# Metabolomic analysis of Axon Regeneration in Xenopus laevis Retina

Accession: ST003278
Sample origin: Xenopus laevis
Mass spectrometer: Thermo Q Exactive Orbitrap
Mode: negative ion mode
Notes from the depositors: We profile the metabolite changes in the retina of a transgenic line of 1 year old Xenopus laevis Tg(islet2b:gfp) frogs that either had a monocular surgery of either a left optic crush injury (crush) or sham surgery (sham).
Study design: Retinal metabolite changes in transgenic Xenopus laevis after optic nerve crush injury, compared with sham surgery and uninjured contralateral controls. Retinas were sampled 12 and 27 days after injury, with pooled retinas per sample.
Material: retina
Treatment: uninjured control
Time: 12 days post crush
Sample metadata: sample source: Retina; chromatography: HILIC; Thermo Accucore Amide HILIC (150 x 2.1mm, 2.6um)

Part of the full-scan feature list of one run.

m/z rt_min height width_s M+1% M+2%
222.811 3.81 8.4e3 5 - -
104.953 3.81 8.3e3 10 - -
265.851 3.81 8.1e3 10 - -
252.014 3.81 8.1e3 7 - -
94.924 3.81 8.1e3 6 - -
429.145 3.81 8.1e3 7 - -
88.003 3.81 8.1e3 7 - -
215.868 3.81 7.9e3 10 - -
92.927 3.81 7.9e3 12 - -
130.956 3.81 7.9e3 7 - -
119.946 3.81 7.9e3 10 - -
454.677 3.81 7.5e3 4 - -
789.478 3.81 7.4e3 9 - -
254.012 3.81 7.3e3 5 - -
144.056 3.81 7.3e3 6 - -
247.890 3.81 6.7e3 13 - -
183.848 3.81 6.6e3 4 - -
486.069 3.81 6.3e3 15 - -
248.973 3.81 6.1e3 7 - -
140.985 3.81 5.8e3 13 - -
182.810 3.81 5.6e3 8 - -
87.719 3.81 5.6e3 12 - -
245.793 3.81 5.5e3 12 - -
309.067 3.81 5.4e3 8 - -
87.720 3.81 5.3e3 9 - -
84.989 3.83 6.3e3 13 - -
82.971 3.90 7.7e4 4 - -
144.991 3.90 4.4e4 35 - -
142.896 3.90 2.9e4 4 - -
170.870 3.92 8.4e4 4 - -
180.899 3.92 7.9e4 4 - -
166.832 3.92 7.6e4 7 - -
186.001 3.92 7.2e4 4 - -
209.833 3.92 7.1e4 4 - -
161.842 3.92 7.0e4 4 - -
180.973 3.92 6.9e4 4 - -
163.839 3.92 6.0e4 4 - -
172.867 3.92 6.0e4 4 - -
155.970 3.92 5.6e4 4 - -
219.855 3.92 5.5e4 4 - -
221.852 3.92 5.4e4 4 - -
439.685 3.92 5.0e4 4 - -
441.682 3.92 5.0e4 4 - -
191.855 3.92 4.0e4 4 - -
107.993 3.92 3.8e4 5 - -
224.803 3.92 3.8e4 6 - -
146.938 3.92 3.7e4 4 - -
159.844 3.92 3.4e4 4 - -
105.018 3.92 3.4e4 4 - -
182.896 3.92 2.8e4 4 - -
169.873 3.92 2.6e4 4 - -
218.817 3.92 2.6e4 4 - -
185.865 3.92 2.5e4 7 - -
293.090 3.92 2.3e4 4 - -
437.688 3.92 2.1e4 4 - -
157.967 3.92 2.1e4 4 - -
177.844 3.92 2.0e4 4 - -
118.930 3.92 1.9e4 5 - -
223.849 3.92 1.9e4 5 - -
171.870 3.92 1.8e4 4 - -
181.899 3.92 1.8e4 4 - -
469.713 3.92 1.8e4 7 - -
145.941 3.92 1.8e4 4 - -
126.880 3.92 1.7e4 7 - -
199.800 3.92 1.6e4 5 - -
148.949 3.92 1.5e4 5 - -
203.844 3.92 1.4e4 5 - -
467.716 3.92 1.4e4 8 - -
471.710 3.92 1.3e4 5 - -
265.851 3.92 1.3e4 6 - -
107.985 3.92 1.3e4 8 - -
182.022 3.92 1.3e4 5 - -
172.081 3.92 1.2e4 8 - -
210.824 3.92 1.1e4 7 - -
180.812 3.92 1.1e4 4 - -
188.933 3.92 1.1e4 4 - -
208.826 3.92 1.1e4 8 - -
195.817 3.92 1.0e4 5 - -
157.862 3.92 1.0e4 7 - -
203.947 3.92 9.8e3 14 - -
253.827 3.92 9.7e3 9 - -
211.805 3.92 8.9e3 8 - -
109.982 3.92 8.4e3 18 - -
206.789 3.92 8.0e3 15 - -
132.882 3.92 6.9e3 15 - -
194.924 3.92 6.9e3 6 - -
172.118 3.92 6.2e3 12 - -
299.100 3.92 6.1e3 27 - -
248.961 3.97 3.5e4 6 - -
142.896 3.97 2.8e4 15 - -
316.948 3.97 1.7e4 8 - -
129.975 3.97 1.6e4 4 - -
158.870 3.97 1.2e4 21 - -
256.822 3.97 7.4e3 7 - -
264.935 3.97 6.4e3 7 - -
238.858 3.97 6.1e3 12 - -
244.985 3.99 9.5e4 32 - -
172.091 3.99 3.7e4 7 - -
194.988 3.99 3.5e4 15 - -
132.870 3.99 1.9e4 4 - -
180.878 3.99 1.1e4 7 - -
137.008 3.99 8.7e3 5 - -
87.716 3.99 5.7e3 5 - -
82.971 4.02 5.3e4 7 - -
80.973 4.02 6.5e3 10 - -
187.860 4.08 7.2e4 8 - -
224.803 4.11 1.6e4 7 - -
93.007 4.13 2.6e4 5 - -
105.018 4.13 1.9e4 14 - -
118.013 4.13 1.3e4 3 - -
102.956 4.13 9.7e3 5 - -
107.985 4.13 8.9e3 4 - -
162.982 4.15 9.1e4 12 - -
336.078 4.15 3.7e4 9 - -
178.977 4.15 2.9e4 22 - -
135.970 4.15 2.0e4 9 - -
195.805 4.15 1.5e4 9 - -
368.084 4.15 1.0e4 13 - -
164.004 4.15 9.0e3 19 - -
486.068 4.15 6.5e3 9 - -
468.078 4.15 5.7e3 32 - -
419.084 4.15 5.4e3 9 - -
194.988 4.16 3.1e4 20 - -
105.959 4.16 1.8e4 10 - -
436.071 4.16 8.3e3 6 - -
158.846 4.22 6.9e4 12 - -
107.993 4.22 2.2e4 6 - -
179.863 4.22 7.4e3 16 - -
84.950 4.23 1.1e5 14 - -
186.103 4.23 8.9e4 7 - -
82.971 4.23 8.6e4 21 - -
159.869 4.23 4.4e4 16 - -
68.994 4.23 3.5e4 9 - -
142.896 4.23 2.8e4 7 - -
155.970 4.23 2.6e4 16 - -
177.865 4.23 1.9e4 32 - -
157.967 4.23 8.4e3 6 - -
167.836 4.25 1.2e4 24 - -
172.064 4.25 6.8e3 7 - -
190.928 4.27 6.4e4 12 - -
135.970 4.27 2.9e4 10 - -
156.056 4.27 1.5e4 5 - -
139.001 4.27 1.5e4 7 - -
189.931 4.29 6.5e4 12 - -
172.091 4.29 2.7e4 19 - -
145.941 4.29 1.3e4 15 - -
199.800 4.29 1.1e4 8 - -
305.963 4.37 9.4e4 5 12 78
157.870 4.37 9.0e4 6 - -
180.899 4.37 7.3e4 3 - -
125.899 4.37 7.2e4 5 9 31
381.160 4.37 7.2e4 5 - -
170.870 4.37 7.1e4 4 - -
179.902 4.37 6.2e4 5 - -
158.978 4.37 5.7e4 4 16 13
125.898 4.37 5.5e4 4 12 41
159.844 4.37 4.6e4 4 - -
197.802 4.37 4.2e4 4 - -
224.803 4.37 4.2e4 5 - -
169.873 4.37 4.1e4 5 - -
178.815 4.37 3.6e4 5 - -
172.091 4.37 3.5e4 4 - -
176.817 4.37 3.4e4 5 - -
309.959 4.37 3.0e4 5 - -
174.094 4.37 3.0e4 4 - -
185.865 4.37 2.5e4 4 - -
142.896 4.37 2.5e4 13 - -
186.001 4.37 2.4e4 4 - -
236.096 4.37 2.4e4 5 - -
383.157 4.37 2.4e4 5 - -
241.758 4.37 2.3e4 5 - -
222.080 4.37 2.1e4 6 13 47
220.814 4.37 2.1e4 4 - -
204.944 4.37 2.0e4 4 - -
105.959 4.37 1.9e4 7 - -
159.878 4.37 1.8e4 3 - -
218.817 4.37 1.7e4 5 - -
226.801 4.37 1.7e4 6 - -
214.880 4.37 1.6e4 4 - -
177.844 4.37 1.6e4 5 - -
197.801 4.37 1.4e4 4 - -
172.092 4.37 1.3e4 8 - -
148.949 4.37 1.3e4 5 - -
192.928 4.37 1.3e4 5 - -
141.867 4.37 1.2e4 6 - -
300.097 4.37 1.2e4 7 - -
224.827 4.37 1.1e4 5 - -
186.864 4.37 1.0e4 5 - -
210.823 4.37 1.0e4 4 - -
222.830 4.37 1.0e4 5 - -
208.826 4.37 1.0e4 5 - -
159.859 4.37 9.7e3 6 - -
258.916 4.37 9.5e3 4 - -
164.899 4.37 9.2e3 6 - -
197.799 4.37 9.2e3 7 - -
231.071 4.37 9.1e3 4 - -
229.791 4.37 9.1e3 5 - -
173.094 4.37 8.8e3 7 - -
168.836 4.37 8.8e3 4 - -
293.089 4.37 8.7e3 6 - -
188.933 4.37 8.4e3 6 - -
174.864 4.37 8.2e3 5 - -
215.800 4.37 8.1e3 6 - -
248.887 4.37 7.8e3 6 - -
172.993 4.37 7.2e3 7 - -
321.103 4.37 6.7e3 7 - -
238.093 4.37 6.7e3 5 - -
285.909 4.37 6.4e3 3 - -
131.035 4.37 6.2e3 7 - -
197.836 4.37 6.0e3 5 - -
194.924 4.37 6.0e3 6 - -
138.019 4.37 5.7e3 4 - -
232.763 4.37 5.7e3 7 - -
87.717 4.37 5.6e3 7 - -
230.766 4.37 5.5e3 6 - -
156.872 4.37 5.3e3 5 - -
161.842 4.39 1.1e5 4 - -
186.103 4.39 1.0e5 5 13 -
166.832 4.39 1.0e5 4 - -
200.805 4.39 7.3e4 5 - -
180.972 4.39 5.6e4 3 - -
174.955 4.39 5.2e4 5 - -
128.959 4.39 5.0e4 4 - -
159.869 4.39 4.9e4 5 - -
172.867 4.39 4.9e4 4 - -
173.084 4.39 4.4e4 5 13 -
197.803 4.39 4.4e4 5 - -
219.855 4.39 4.2e4 4 - -
248.961 4.39 3.9e4 5 - -
191.855 4.39 3.7e4 4 - -
259.816 4.39 3.6e4 4 - -
171.870 4.39 2.7e4 4 - -
172.083 4.39 2.7e4 5 - -
146.938 4.39 2.6e4 5 - -
145.941 4.39 2.3e4 4 - -
199.800 4.39 2.2e4 7 - -
182.896 4.39 2.2e4 3 - -
441.681 4.39 2.0e4 4 - -
181.899 4.39 2.0e4 4 - -
153.991 4.39 1.9e4 16 - -
164.927 4.39 1.8e4 3 - -
213.802 4.39 1.8e4 4 - -
126.880 4.39 1.7e4 4 - -
202.802 4.39 1.7e4 5 - -
316.948 4.39 1.6e4 3 - -
107.993 4.39 1.6e4 8 - -
284.081 4.39 1.6e4 5 - -
243.755 4.39 1.6e4 5 - -
239.760 4.39 1.5e4 5 - -
179.841 4.39 1.5e4 5 - -
102.956 4.39 1.4e4 6 - -
223.849 4.39 1.3e4 4 - -
203.947 4.39 1.3e4 5 - -
277.131 4.39 1.2e4 5 - -
203.844 4.39 1.1e4 4 - -
135.912 4.39 9.9e3 5 - -
211.805 4.39 9.6e3 7 - -
249.099 4.39 9.5e3 5 - -
163.846 4.39 9.2e3 4 - -
263.115 4.39 8.6e3 4 - -
231.932 4.39 8.6e3 6 - -
247.890 4.39 8.5e3 5 - -
257.047 4.39 8.1e3 4 - -
237.861 4.39 7.9e3 5 - -
129.975 4.39 7.8e3 5 - -
118.930 4.39 7.7e3 5 - -
183.848 4.39 6.8e3 3 - -
222.811 4.39 6.6e3 5 - -
256.822 4.39 6.5e3 7 - -
197.733 4.39 6.3e3 4 - -
117.018 4.39 6.3e3 6 - -
206.789 4.39 6.0e3 6 - -
299.866 4.39 6.0e3 9 - -
238.858 4.39 5.9e3 5 - -
194.915 4.39 5.8e3 4 - -
196.947 4.39 5.6e3 3 - -
297.869 4.39 5.5e3 6 - -
789.467 4.39 5.4e3 14 - -
82.971 4.48 7.0e4 4 - -
196.811 4.49 8.6e4 6 - -
186.103 4.49 4.2e4 6 - -
159.869 4.49 2.7e4 6 - -
173.084 4.49 2.2e4 6 - -
194.988 4.49 1.9e4 12 - -
135.970 4.49 1.8e4 7 - -
195.807 4.49 1.6e4 6 - -
159.878 4.49 7.1e3 9 - -
219.855 4.55 9.0e4 4 - -
190.928 4.55 7.6e4 7 - -
221.852 4.55 7.6e4 4 - -
138.859 4.55 6.3e4 7 - -
84.950 4.55 6.2e4 8 - -
172.867 4.55 3.4e4 7 - -
223.849 4.55 2.8e4 4 - -
180.972 4.55 2.7e4 7 - -
165.836 4.55 1.6e4 7 - -
161.849 4.55 1.5e4 4 - -
163.846 4.55 1.5e4 5 - -
146.938 4.55 1.5e4 7 - -
182.896 4.55 1.3e4 4 - -
126.880 4.55 1.2e4 7 - -
204.944 4.55 1.1e4 4 - -
164.926 4.55 1.0e4 7 - -
128.877 4.55 9.8e3 8 - -
157.862 4.55 9.6e3 7 - -
137.008 4.55 8.1e3 12 - -
159.859 4.55 6.9e3 5 - -
181.838 4.55 6.3e3 4 - -
160.846 4.55 5.7e3 6 - -
174.864 4.55 5.3e3 13 - -
203.799 4.62 8.7e4 7 - -
82.971 4.62 8.6e4 10 - -
158.990 4.62 8.1e4 5 - -
209.833 4.62 8.0e4 6 - -
437.687 4.62 7.8e4 6 - -
259.816 4.62 7.8e4 4 - -
159.844 4.62 7.6e4 6 - -
469.713 4.62 6.5e4 4 - -
170.870 4.62 6.2e4 6 - -
413.650 4.62 6.1e4 18 - -
411.653 4.62 5.4e4 18 4 -
467.716 4.62 5.3e4 6 - -
445.675 4.62 5.0e4 6 - -
157.872 4.62 4.4e4 5 - -
179.902 4.62 4.3e4 4 - -
186.103 4.62 4.2e4 4 - -
415.647 4.62 4.0e4 18 - -
471.710 4.62 3.9e4 6 - -
199.799 4.62 2.9e4 6 - -
179.841 4.62 2.7e4 4 - -
177.844 4.62 2.5e4 7 - -
409.656 4.62 2.2e4 18 - -
454.677 4.62 2.1e4 9 - -
465.719 4.62 2.0e4 6 - -
173.084 4.62 1.9e4 3 - -
135.970 4.62 1.9e4 4 - -
203.844 4.62 1.8e4 6 - -
452.680 4.62 1.7e4 8 - -
258.819 4.62 1.7e4 7 - -
417.644 4.62 1.6e4 18 - -
248.960 4.62 1.5e4 6 - -
164.926 4.62 1.5e4 6 - -
456.674 4.62 1.4e4 9 - -
418.605 4.62 1.4e4 5 - -
435.692 4.62 1.4e4 5 - -
126.880 4.62 1.2e4 4 - -
256.822 4.62 1.2e4 6 - -
253.827 4.62 1.2e4 6 - -
473.707 4.62 1.2e4 7 - -
265.851 4.62 1.1e4 6 - -
447.672 4.62 1.0e4 7 - -
416.608 4.62 9.2e3 7 - -
267.848 4.62 8.1e3 12 - -
261.813 4.62 7.5e3 6 - -
211.830 4.62 6.7e3 12 - -
231.818 4.62 6.7e3 6 - -
181.838 4.62 6.1e3 6 - -
208.059 4.62 5.9e3 6 - -
208.934 4.62 5.8e3 17 - -
432.582 4.62 5.7e3 8 - -
166.833 4.65 2.8e4 7 - -
94.924 4.65 8.8e3 6 - -
96.959 4.65 6.9e3 15 - -
434.579 4.65 6.5e3 7 - -
420.603 4.65 6.1e3 8 - -
196.811 4.67 6.8e4 10 10 -
123.901 4.67 2.6e4 5 - -
187.860 4.67 2.1e4 5 - -
92.927 4.67 1.3e4 8 - -
105.018 4.67 1.2e4 9 - -
159.844 4.79 3.1e4 4 - -
82.953 4.79 2.7e4 4 - -
259.816 4.79 2.1e4 5 - -
180.972 4.79 1.7e4 4 - -
248.960 4.79 1.3e4 4 - -
195.807 4.79 1.3e4 4 - -
195.806 4.79 1.2e4 12 - -
128.958 4.79 8.3e3 5 - -
199.800 4.79 7.8e3 7 - -
316.948 4.79 7.0e3 7 - -
102.956 4.79 6.6e3 3 - -
92.927 4.79 6.1e3 4 - -
92.006 4.81 1.3e4 6 - -
84.950 4.81 1.1e4 8 - -
94.924 4.81 6.5e3 4 - -
198.808 4.84 3.6e4 8 - -
196.811 4.84 3.2e4 7 - -
102.956 4.90 6.9e3 3 - -
82.971 4.91 5.6e4 4 - -
92.927 4.91 2.1e4 4 - -
94.924 4.91 1.7e4 12 - -
180.972 4.91 1.5e4 4 - -
93.007 4.91 7.6e3 5 - -
92.006 4.93 1.6e4 5 - -
190.928 4.93 1.4e4 4 - -
182.896 4.98 7.6e3 14 - -
158.846 5.00 4.7e4 12 - -
170.870 5.00 2.8e4 8 - -
174.955 5.00 1.2e4 5 - -
189.931 5.00 1.2e4 12 - -
